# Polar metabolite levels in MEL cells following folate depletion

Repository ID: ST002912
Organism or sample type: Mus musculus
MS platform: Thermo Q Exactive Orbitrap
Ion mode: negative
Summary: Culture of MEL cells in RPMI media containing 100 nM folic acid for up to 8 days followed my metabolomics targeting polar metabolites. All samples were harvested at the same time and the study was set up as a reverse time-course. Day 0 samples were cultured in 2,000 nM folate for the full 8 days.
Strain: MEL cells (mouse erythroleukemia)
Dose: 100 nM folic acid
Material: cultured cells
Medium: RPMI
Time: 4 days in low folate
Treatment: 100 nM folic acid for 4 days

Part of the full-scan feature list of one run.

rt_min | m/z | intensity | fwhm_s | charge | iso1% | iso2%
19.11 | 334.916 | 1.9e5 | 17 | - | - | -
19.11 | 664.785 | 1.6e5 | 9 | - | - | -
19.11 | 472.850 | 1.4e5 | 21 | - | - | -
19.11 | 626.130 | 1.3e5 | 18 | - | - | -
19.11 | 779.766 | 1.2e5 | 23 | - | - | -
19.11 | 70.313 | 1.2e5 | 23 | - | - | -
19.11 | 73.727 | 9.2e4 | 28 | - | - | -
19.11 | 87.973 | 7.3e4 | 20 | - | - | -
19.13 | 732.431 | 4.4e5 | 11 | - | - | -
19.13 | 182.989 | 4.2e5 | 38 | - | - | -
19.13 | 826.735 | 3.8e5 | 21 | - | - | -
19.13 | 845.231 | 3.7e5 | 18 | - | - | -
19.13 | 898.212 | 3.6e5 | 26 | - | - | -
19.13 | 789.744 | 3.5e5 | 16 | - | - | -
19.13 | 648.122 | 3.5e5 | 20 | - | - | -
19.13 | 91.640 | 3.0e5 | 21 | - | - | -
19.13 | 932.700 | 3.0e5 | 24 | - | - | -
19.13 | 355.902 | 2.7e5 | 13 | - | - | -
19.13 | 378.887 | 2.6e5 | 31 | - | - | -
19.13 | 134.973 | 2.6e5 | 21 | - | - | -
19.13 | 256.927 | 2.6e5 | 27 | - | - | -
19.13 | 315.402 | 2.6e5 | 20 | 2 | 54 | -
19.13 | 291.896 | 2.5e5 | 27 | - | - | -
19.13 | 366.886 | 2.5e5 | 26 | - | - | -
19.13 | 356.886 | 2.4e5 | 23 | - | - | -
19.13 | 601.804 | 2.3e5 | 23 | - | - | -
19.13 | 91.638 | 2.2e5 | 23 | - | - | -
19.13 | 944.362 | 2.2e5 | 18 | - | - | -
19.13 | 874.053 | 2.0e5 | 11 | - | - | -
19.13 | 79.865 | 2.0e5 | 23 | - | - | -
19.13 | 707.775 | 1.9e5 | 24 | - | - | -
19.13 | 261.918 | 1.9e5 | 18 | - | - | -
19.13 | 909.373 | 1.8e5 | 18 | - | - | -
19.13 | 73.978 | 1.8e5 | 24 | - | - | -
19.13 | 896.042 | 1.6e5 | 30 | - | - | -
19.13 | 123.014 | 1.6e5 | 23 | - | - | -
19.13 | 362.892 | 1.6e5 | 26 | - | - | -
19.13 | 720.771 | 1.4e5 | 23 | - | - | -
19.13 | 189.027 | 1.4e5 | 31 | - | - | -
19.13 | 352.864 | 1.4e5 | 24 | - | - | -
19.13 | 70.312 | 1.4e5 | 18 | - | - | -
19.13 | 103.412 | 1.4e5 | 23 | - | - | -
19.13 | 79.864 | 1.3e5 | 26 | - | - | -
19.13 | 82.087 | 1.3e5 | 20 | - | - | -
19.13 | 591.805 | 1.2e5 | 28 | - | - | -
19.13 | 523.821 | 9.5e4 | 23 | - | - | -
19.13 | 85.751 | 9.2e4 | 14 | - | - | -
19.13 | 313.903 | 9.1e4 | 17 | - | - | -
19.13 | 87.974 | 8.8e4 | 17 | - | - | -
19.15 | 246.943 | 4.7e5 | 24 | - | - | -
19.15 | 966.018 | 4.2e5 | 16 | - | - | -
19.15 | 489.855 | 3.2e5 | 16 | - | - | -
19.15 | 719.100 | 2.9e5 | 23 | - | - | -
19.15 | 211.953 | 2.8e5 | 11 | - | - | -
19.15 | 860.388 | 2.7e5 | 17 | 3 | 118 | -
19.15 | 99.007 | 2.4e5 | 26 | - | - | -
19.15 | 984.180 | 2.3e5 | 13 | - | - | -
19.15 | 202.953 | 2.3e5 | 21 | - | - | -
19.15 | 803.409 | 2.1e5 | 23 | - | - | -
19.15 | 895.708 | 2.1e5 | 27 | - | - | -
19.15 | 123.012 | 1.8e5 | 31 | - | - | -
19.15 | 402.373 | 1.6e5 | 14 | - | - | -
19.15 | 706.785 | 1.5e5 | 26 | - | - | -
19.15 | 73.977 | 1.4e5 | 20 | - | - | -
19.15 | 303.910 | 1.4e5 | 21 | - | - | -
19.15 | 229.045 | 1.3e5 | 31 | - | - | -
19.15 | 673.800 | 1.3e5 | 27 | - | - | -
19.15 | 85.752 | 1.3e5 | 14 | - | - | -
19.15 | 100.219 | 1.1e5 | 23 | - | - | -
19.18 | 100.002 | 4.3e5 | 28 | - | - | -
19.18 | 825.065 | 3.6e5 | 16 | 3 | 91 | -
19.18 | 165.974 | 3.4e5 | 13 | - | - | -
19.18 | 683.779 | 2.7e5 | 18 | 3 | 80 | -
19.18 | 388.889 | 2.7e5 | 24 | - | - | -
19.18 | 333.899 | 2.7e5 | 23 | - | - | -
19.18 | 420.866 | 2.3e5 | 21 | - | - | -
19.18 | 527.331 | 2.1e5 | 21 | 2 | 52 | -
19.18 | 183.985 | 2.1e5 | 18 | - | - | -
19.18 | 931.029 | 2.0e5 | 21 | - | - | -
19.18 | 620.817 | 1.7e5 | 21 | - | - | -
19.18 | 146.980 | 1.4e5 | 37 | - | - | -
19.18 | 103.414 | 1.3e5 | 24 | - | - | -
19.18 | 76.200 | 1.3e5 | 24 | - | - | -
19.18 | 462.850 | 1.1e5 | 20 | - | - | -
19.18 | 83.726 | 8.5e4 | 27 | - | - | -
19.20 | 335.399 | 4.4e5 | 21 | - | - | -
19.20 | 389.879 | 4.0e5 | 21 | - | - | -
19.20 | 334.881 | 3.2e5 | 23 | - | - | -
19.20 | 522.865 | 2.8e5 | 23 | - | - | -
19.20 | 294.891 | 2.7e5 | 14 | - | - | -
19.20 | 768.089 | 2.5e5 | 17 | - | - | -
19.20 | 354.893 | 2.4e5 | 18 | - | - | -
19.20 | 156.955 | 2.3e5 | 18 | - | - | -
19.20 | 228.958 | 2.2e5 | 18 | - | - | -
19.20 | 99.009 | 1.9e5 | 75 | - | - | -
19.20 | 347.865 | 1.9e5 | 18 | - | - | -
19.20 | 951.194 | 1.9e5 | 20 | - | - | -
19.20 | 123.004 | 1.8e5 | 21 | - | - | -
19.20 | 726.782 | 1.6e5 | 14 | - | - | -
19.20 | 359.893 | 1.3e5 | 14 | - | - | -
19.20 | 648.456 | 1.0e5 | 16 | - | - | -
19.20 | 334.732 | 7.2e4 | 16 | - | - | -
19.22 | 792.247 | 4.8e5 | 17 | 2 | 72 | -
19.22 | 754.423 | 3.6e5 | 16 | 3 | 79 | -
19.22 | 386.882 | 3.1e5 | 31 | - | - | -
19.22 | 873.718 | 3.0e5 | 17 | - | - | -
19.22 | 838.398 | 2.8e5 | 14 | - | - | -
19.22 | 356.905 | 2.8e5 | 30 | - | - | -
19.22 | 803.076 | 2.7e5 | 10 | - | - | -
19.22 | 931.197 | 2.7e5 | 21 | - | - | -
19.22 | 505.836 | 2.6e5 | 33 | - | - | -
19.22 | 124.002 | 2.4e5 | 24 | - | - | -
19.22 | 452.854 | 2.2e5 | 21 | - | - | -
19.22 | 495.836 | 2.0e5 | 14 | - | - | -
19.22 | 909.712 | 1.9e5 | 9 | - | - | -
19.22 | 697.110 | 1.8e5 | 20 | - | - | -
19.22 | 122.923 | 1.8e5 | 27 | - | - | -
19.22 | 852.724 | 1.6e5 | 28 | - | - | -
19.22 | 611.803 | 1.5e5 | 33 | - | - | -
19.22 | 402.886 | 1.3e5 | 30 | - | - | -
19.22 | 450.843 | 1.3e5 | 13 | - | - | -
19.22 | 244.964 | 1.2e5 | 31 | - | - | -
19.22 | 82.086 | 1.1e5 | 24 | - | - | -
19.25 | 122.963 | 4.5e5 | 21 | - | - | -
19.25 | 944.028 | 4.4e5 | 21 | - | - | -
19.25 | 449.862 | 4.3e5 | 16 | - | - | -
19.25 | 100.982 | 3.5e5 | 9 | - | - | -
19.25 | 661.452 | 3.3e5 | 20 | - | - | -
19.25 | 100.989 | 3.2e5 | 14 | - | - | -
19.25 | 898.712 | 3.0e5 | 6 | - | - | -
19.25 | 188.928 | 2.7e5 | 34 | - | - | -
19.25 | 188.854 | 1.9e5 | 30 | - | - | -
19.25 | 344.879 | 1.7e5 | 31 | - | - | -
19.25 | 228.817 | 1.7e5 | 23 | - | - | -
19.25 | 122.932 | 1.5e5 | 14 | - | - | -
19.25 | 485.855 | 1.4e5 | 27 | - | - | -
19.25 | 100.959 | 1.2e5 | 31 | - | - | -
19.27 | 306.922 | 3.3e5 | 41 | - | - | -
19.27 | 878.215 | 3.0e5 | 20 | - | - | -
19.27 | 190.955 | 2.5e5 | 27 | - | - | -
19.27 | 188.956 | 1.7e5 | 11 | - | - | -
19.27 | 293.920 | 1.6e5 | 7 | - | - | -
19.27 | 232.925 | 1.6e5 | 28 | - | - | -
19.27 | 567.832 | 1.5e5 | 24 | - | - | -
19.27 | 296.920 | 1.4e5 | 18 | - | - | -
19.27 | 100.952 | 1.4e5 | 27 | - | - | -
19.27 | 188.871 | 1.2e5 | 19 | - | - | -
19.27 | 228.841 | 1.1e5 | 16 | - | - | -
19.29 | 129.020 | 3.0e5 | 24 | - | - | -
19.29 | 187.956 | 2.0e5 | 23 | - | - | -
19.32 | 208.955 | 2.1e5 | 33 | - | - | -
19.32 | 399.885 | 1.0e5 | 10 | - | - | -
19.34 | 228.944 | 3.4e5 | 10 | - | - | -
19.34 | 352.895 | 1.4e5 | 17 | - | - | -
19.37 | 222.916 | 2.3e5 | 53 | - | - | -
19.37 | 303.903 | 1.2e5 | 19 | - | - | -
19.37 | 188.856 | 1.2e5 | 4 | - | - | -
19.37 | 412.887 | 1.1e5 | 14 | - | - | -
19.37 | 296.920 | 1.1e5 | 7 | - | - | -
19.37 | 228.820 | 8.8e4 | 10 | - | - | -
19.37 | 418.868 | 8.0e4 | 10 | - | - | -
19.37 | 228.838 | 7.5e4 | 9 | - | - | -
19.39 | 332.902 | 2.0e5 | 23 | - | - | -
19.39 | 134.048 | 6.4e4 | 20 | - | - | -
19.41 | 123.005 | 1.0e5 | 10 | - | - | -
19.41 | 189.010 | 9.6e4 | 7 | - | - | -
19.41 | 292.909 | 6.1e4 | 22 | - | - | -
19.44 | 100.991 | 8.4e4 | 10 | - | - | -
19.44 | 101.020 | 6.8e4 | 16 | - | - | -
19.44 | 434.844 | 6.6e4 | 11 | - | - | -
19.44 | 154.948 | 5.8e4 | 10 | - | - | -
19.46 | 180.958 | 1.7e5 | 22 | - | - | -
19.46 | 122.974 | 1.1e5 | 10 | - | - | -
19.46 | 394.853 | 9.6e4 | 11 | - | - | -
19.46 | 409.358 | 8.5e4 | 13 | - | - | -
19.46 | 206.939 | 3.4e4 | 12 | - | - | -
19.48 | 640.783 | 2.1e5 | 10 | - | - | -
19.48 | 122.964 | 1.9e5 | 9 | - | - | -
19.48 | 673.771 | 1.8e5 | 12 | - | - | -
19.48 | 726.753 | 1.7e5 | 10 | - | - | -
19.48 | 342.884 | 1.4e5 | 17 | - | - | -
19.48 | 794.733 | 1.1e5 | 9 | - | - | -
19.48 | 253.218 | 4.9e4 | 22 | - | - | -
19.48 | 127.052 | 4.2e4 | 17 | - | - | -
19.51 | 375.870 | 4.3e5 | 12 | 1 | 11 | -
19.51 | 693.767 | 1.8e5 | 10 | - | - | -
19.51 | 620.787 | 1.7e5 | 9 | - | - | -
19.51 | 567.804 | 1.7e5 | 10 | - | - | -
19.51 | 100.983 | 1.6e5 | 10 | - | - | -
19.51 | 779.736 | 1.5e5 | 9 | - | - | -
19.51 | 746.749 | 1.4e5 | 9 | - | - | -
19.51 | 832.717 | 1.2e5 | 10 | - | - | -
19.51 | 799.732 | 1.2e5 | 7 | - | - | -
19.51 | 946.670 | 1.2e5 | 14 | - | - | -
19.51 | 830.055 | 1.1e5 | 9 | - | - | -
19.51 | 101.981 | 9.9e4 | 26 | - | - | -
19.51 | 905.696 | 8.0e4 | 7 | - | - | -
19.51 | 178.976 | 8.0e4 | 15 | - | - | -
19.51 | 885.700 | 7.7e4 | 10 | - | - | -
19.51 | 668.767 | 6.1e4 | 6 | - | - | -
19.51 | 356.376 | 5.4e4 | 7 | - | - | -
19.51 | 154.015 | 4.3e4 | 9 | - | - | -
19.53 | 522.807 | 4.2e5 | 10 | - | - | -
19.53 | 628.774 | 2.9e5 | 12 | - | - | -
19.53 | 562.801 | 2.6e5 | 12 | - | - | -
19.53 | 840.707 | 2.2e5 | 10 | - | - | -
19.53 | 140.966 | 1.8e5 | 20 | - | - | -
19.53 | 754.738 | 1.1e5 | 6 | - | - | -
19.56 | 284.899 | 2.0e5 | 12 | - | - | -
19.56 | 734.739 | 2.0e5 | 9 | - | - | -
19.56 | 648.771 | 1.1e5 | 6 | - | - | -
19.56 | 595.787 | 1.0e5 | 6 | - | - | -
19.56 | 701.754 | 9.0e4 | 7 | - | - | -
19.56 | 500.826 | 8.9e4 | 12 | - | - | -
19.56 | 302.891 | 6.7e4 | 22 | - | - | -
19.56 | 762.725 | 6.3e4 | 6 | - | - | -
19.56 | 293.899 | 5.3e4 | 12 | - | - | -
19.56 | 461.839 | 5.0e4 | 7 | - | - | -
19.56 | 326.910 | 5.0e4 | 12 | - | - | -
19.56 | 157.087 | 2.9e4 | 20 | - | - | -
19.58 | 118.958 | 4.3e5 | 6 | - | - | -
19.58 | 363.861 | 1.7e5 | 9 | - | - | -
19.58 | 383.857 | 1.2e5 | 7 | - | - | -
19.58 | 750.716 | 1.1e5 | 6 | - | - | -
19.58 | 856.680 | 9.6e4 | 6 | - | - | -
19.58 | 636.761 | 6.3e4 | 6 | - | - | -
19.58 | 286.917 | 5.9e4 | 10 | - | - | -
19.58 | 194.953 | 5.9e4 | 12 | - | - | -
19.58 | 458.835 | 5.0e4 | 7 | - | - | -
19.58 | 322.897 | 3.6e4 | 7 | - | - | -
19.58 | 454.841 | 3.0e4 | 6 | - | - | -
19.61 | 472.810 | 2.7e5 | 9 | - | - | -
19.61 | 538.781 | 2.1e5 | 9 | - | - | -
19.61 | 288.896 | 1.6e5 | 12 | - | - | -
19.61 | 644.748 | 1.5e5 | 7 | - | - | -
19.61 | 424.830 | 1.5e5 | 6 | 1 | 26 | -
19.61 | 578.775 | 1.4e5 | 7 | - | - | -
19.61 | 371.848 | 1.1e5 | 7 | - | - | -
19.61 | 872.654 | 9.1e4 | 6 | - | - | -
19.61 | 391.844 | 7.0e4 | 6 | - | - | -
19.61 | 348.876 | 5.9e4 | 9 | - | - | -
19.61 | 516.800 | 5.5e4 | 7 | - | - | -
19.61 | 388.869 | 4.7e4 | 12 | - | - | -
19.61 | 266.914 | 3.1e4 | 7 | - | - | -
19.63 | 178.934 | 3.4e5 | 15 | - | - | -
19.63 | 554.757 | 1.7e5 | 7 | - | - | -
19.63 | 368.843 | 1.3e5 | 9 | - | - | -
19.63 | 282.904 | 1.1e5 | 13 | - | - | -
19.63 | 434.815 | 9.5e4 | 9 | - | - | -
19.63 | 660.722 | 8.4e4 | 7 | - | - | -
19.63 | 594.750 | 8.2e4 | 6 | - | - | -
19.63 | 187.935 | 7.2e4 | 13 | - | - | -
19.63 | 379.835 | 6.7e4 | 7 | - | - | -
19.63 | 652.736 | 6.7e4 | 6 | - | - | -
19.63 | 532.774 | 6.2e4 | 7 | - | - | -
19.63 | 328.889 | 3.7e4 | 9 | - | - | -
19.63 | 474.807 | 3.7e4 | 7 | - | - | -
19.63 | 344.854 | 3.6e4 | 12 | - | - | -
19.63 | 180.933 | 2.9e4 | 9 | - | - | -
19.63 | 297.154 | 2.7e4 | 13 | - | - | -
19.63 | 133.015 | 2.3e4 | 12 | - | - | -
19.65 | 488.784 | 1.9e5 | 9 | - | - | -
19.65 | 222.924 | 1.2e5 | 13 | - | - | -
19.65 | 220.945 | 1.0e5 | 13 | - | - | -
19.65 | 440.804 | 9.5e4 | 6 | - | - | -
19.65 | 676.697 | 7.2e4 | 6 | - | - | -
19.65 | 610.725 | 6.1e4 | 7 | - | - | -
19.65 | 138.947 | 5.0e4 | 9 | - | - | -
19.65 | 490.782 | 5.0e4 | 7 | - | - | -
19.65 | 388.853 | 3.9e4 | 7 | - | - | -
19.65 | 93.035 | 3.6e4 | 12 | - | - | -
19.65 | 404.842 | 3.5e4 | 9 | - | - | -
19.65 | 94.030 | 3.3e4 | 13 | - | - | -
19.65 | 135.945 | 2.9e4 | 17 | - | - | -
19.65 | 152.036 | 2.6e4 | 16 | - | - | -
19.68 | 504.757 | 1.6e5 | 9 | - | - | -
19.68 | 384.817 | 1.5e5 | 12 | - | - | -
19.68 | 570.731 | 1.4e5 | 7 | - | - | -
19.68 | 450.789 | 9.7e4 | 7 | - | - | -
19.68 | 238.890 | 7.3e4 | 13 | - | - | -
19.68 | 114.980 | 7.1e4 | 7 | - | - | -
19.68 | 202.941 | 6.5e4 | 15 | - | - | -
19.68 | 364.850 | 6.4e4 | 7 | - | - | -
19.68 | 456.778 | 6.0e4 | 7 | - | - | -
19.68 | 306.868 | 5.2e4 | 10 | - | - | -
19.68 | 626.699 | 5.1e4 | 6 | - | - | -
19.68 | 506.756 | 4.8e4 | 6 | - | - | -
19.68 | 269.881 | 4.1e4 | 15 | - | - | -
19.68 | 145.015 | 3.2e4 | 22 | - | - | -
19.70 | 464.765 | 4.6e5 | 10 | - | - | -
19.70 | 304.870 | 3.0e5 | 12 | - | - | -
19.70 | 184.930 | 2.1e5 | 22 | - | - | -
19.70 | 216.932 | 1.6e5 | 16 | - | - | -
19.70 | 586.704 | 1.3e5 | 9 | - | - | -
19.70 | 466.763 | 1.3e5 | 10 | - | - | -
19.70 | 548.748 | 8.2e4 | 10 | - | - | -
19.70 | 158.951 | 7.9e4 | 22 | - | - | -
19.70 | 426.810 | 6.5e4 | 9 | - | - | -
19.70 | 724.618 | 4.5e4 | 6 | - | - | -
19.70 | 708.645 | 4.4e4 | 6 | - | - | -
19.70 | 588.703 | 4.3e4 | 7 | - | - | -
19.70 | 222.912 | 3.7e4 | 20 | - | - | -
19.70 | 137.025 | 3.3e4 | 16 | - | - | -
19.70 | 196.932 | 3.3e4 | 18 | - | - | -
19.73 | 116.955 | 1.8e5 | 10 | - | - | -
19.73 | 161.958 | 1.4e5 | 25 | - | - | -
19.73 | 404.827 | 1.2e5 | 13 | - | - | -
19.73 | 166.055 | 1.1e5 | 26 | - | - | -
19.73 | 520.732 | 1.1e5 | 13 | - | - | -
19.73 | 180.953 | 9.9e4 | 26 | - | - | -
19.73 | 564.723 | 9.9e4 | 9 | - | - | -
19.73 | 522.730 | 5.8e4 | 12 | - | - | -
19.73 | 604.676 | 5.7e4 | 7 | - | - | -
19.73 | 184.936 | 5.4e4 | 15 | - | - | -
19.73 | 862.534 | 4.1e4 | 10 | - | - | -
19.73 | 198.963 | 3.8e4 | 12 | - | - | -
19.73 | 118.009 | 3.0e4 | 20 | - | - | -
19.73 | 140.036 | 2.6e4 | 15 | - | - | -
19.73 | 97.041 | 2.5e4 | 13 | - | - | -
19.73 | 320.836 | 2.4e4 | 12 | - | - | -
19.75 | 400.791 | 2.4e5 | 13 | - | - | -
19.75 | 282.888 | 1.6e5 | 20 | - | - | -
19.75 | 442.784 | 1.6e5 | 12 | - | - | -
19.75 | 602.678 | 1.4e5 | 10 | - | - | -
19.75 | 244.932 | 9.2e4 | 22 | - | - | -
19.75 | 324.857 | 5.3e4 | 12 | - | - | -
19.75 | 702.637 | 5.1e4 | 10 | - | - | -
19.75 | 444.782 | 5.0e4 | 13 | - | - | -
19.75 | 840.551 | 4.4e4 | 6 | - | - | -
19.75 | 194.908 | 4.3e4 | 38 | - | - | -
19.75 | 420.816 | 3.6e4 | 15 | - | - | -
19.75 | 346.823 | 3.5e4 | 7 | - | - | -
19.75 | 239.141 | 3.1e4 | 20 | - | - | -
19.75 | 130.023 | 2.7e4 | 16 | - | - | -
19.75 | 360.826 | 2.7e4 | 15 | - | - | -
19.78 | 580.697 | 1.7e5 | 15 | - | - | -
19.78 | 298.877 | 1.2e5 | 15 | - | - | -
19.78 | 238.898 | 9.1e4 | 16 | - | - | -
19.78 | 582.694 | 7.2e4 | 19 | - | - | -
19.78 | 183.935 | 6.9e4 | 20 | - | - | -
19.78 | 380.824 | 6.7e4 | 15 | - | - | -
19.78 | 720.609 | 5.1e4 | 16 | - | - | -
19.78 | 360.838 | 3.9e4 | 9 | - | - | -
19.78 | 878.506 | 3.8e4 | 7 | - | - | -
19.78 | 484.736 | 3.0e4 | 17 | - | - | -
19.80 | 482.737 | 1.9e5 | 16 | - | - | -
19.80 | 618.654 | 1.8e5 | 15 | - | - | -
19.80 | 536.705 | 1.7e5 | 15 | - | - | -
19.80 | 98.949 | 1.2e5 | 10 | - | - | -
19.80 | 620.652 | 9.4e4 | 13 | - | - | -
19.80 | 538.704 | 9.2e4 | 15 | - | - | -
19.80 | 718.611 | 8.6e4 | 12 | - | - | -
19.80 | 382.845 | 8.0e4 | 13 | - | - | -
19.80 | 278.878 | 4.9e4 | 16 | - | - | -
19.80 | 740.592 | 4.7e4 | 9 | - | - | -
19.80 | 203.909 | 3.9e4 | 22 | - | - | -
19.80 | 374.832 | 3.6e4 | 25 | - | - | -
19.80 | 880.506 | 2.6e4 | 6 | - | - | -
19.83 | 458.758 | 4.0e5 | 23 | - | - | -
19.83 | 422.799 | 1.5e5 | 22 | - | - | -
19.83 | 554.679 | 9.4e4 | 19 | - | - | -
19.83 | 362.797 | 9.1e4 | 19 | - | - | -
19.83 | 558.714 | 8.8e4 | 17 | - | - | -
19.83 | 756.568 | 7.3e4 | 12 | - | - | -
19.83 | 224.884 | 6.2e4 | 19 | - | - | -
19.83 | 858.522 | 4.3e4 | 10 | - | - | -
19.83 | 112.999 | 2.8e4 | 20 | - | - | -
19.85 | 116.918 | 9.5e4 | 35 | - | - | -
19.85 | 116.954 | 7.5e4 | 28 | - | - | -
19.85 | 158.912 | 7.1e4 | 9 | - | - | -
19.85 | 280.851 | 6.5e4 | 23 | - | - | -
19.85 | 894.479 | 6.4e4 | 19 | - | - | -
19.85 | 236.919 | 5.7e4 | 23 | - | - | -
19.85 | 856.525 | 5.2e4 | 13 | - | - | -
19.85 | 376.812 | 5.1e4 | 19 | - | - | -
19.85 | 132.937 | 4.6e4 | 23 | - | - | -
19.85 | 660.670 | 3.6e4 | 19 | - | - | -
19.87 | 116.964 | 2.8e5 | 32 | - | - | -
19.87 | 634.627 | 2.5e5 | 20 | - | - | -
19.87 | 196.927 | 1.8e5 | 28 | - | - | -
19.87 | 520.757 | 1.3e5 | 22 | - | - | -
19.87 | 636.626 | 1.3e5 | 19 | - | - | -
19.87 | 285.855 | 1.0e5 | 15 | - | - | -
19.87 | 160.942 | 1.0e5 | 13 | - | - | -
19.87 | 437.778 | 9.3e4 | 28 | - | - | -
19.87 | 150.947 | 8.6e4 | 34 | - | - | -
19.87 | 772.542 | 8.3e4 | 19 | - | - | -
19.87 | 318.865 | 7.7e4 | 20 | - | - | -
19.87 | 134.048 | 7.0e4 | 35 | - | - | -
19.87 | 357.796 | 6.3e4 | 22 | - | - | -
19.87 | 836.542 | 6.0e4 | 19 | - | - | -
19.87 | 472.751 | 5.4e4 | 17 | - | - | -
19.87 | 818.567 | 5.4e4 | 14 | - | - | -
19.87 | 654.598 | 4.7e4 | 22 | - | - | -
19.87 | 585.679 | 4.3e4 | 10 | - | - | -
19.87 | 341.822 | 4.0e4 | 23 | - | - | -
19.87 | 638.624 | 3.9e4 | 17 | - | - | -
19.87 | 439.777 | 3.2e4 | 22 | - | - | -
19.87 | 228.849 | 2.8e4 | 12 | - | - | -
19.90 | 161.953 | 3.7e5 | 31 | - | - | -
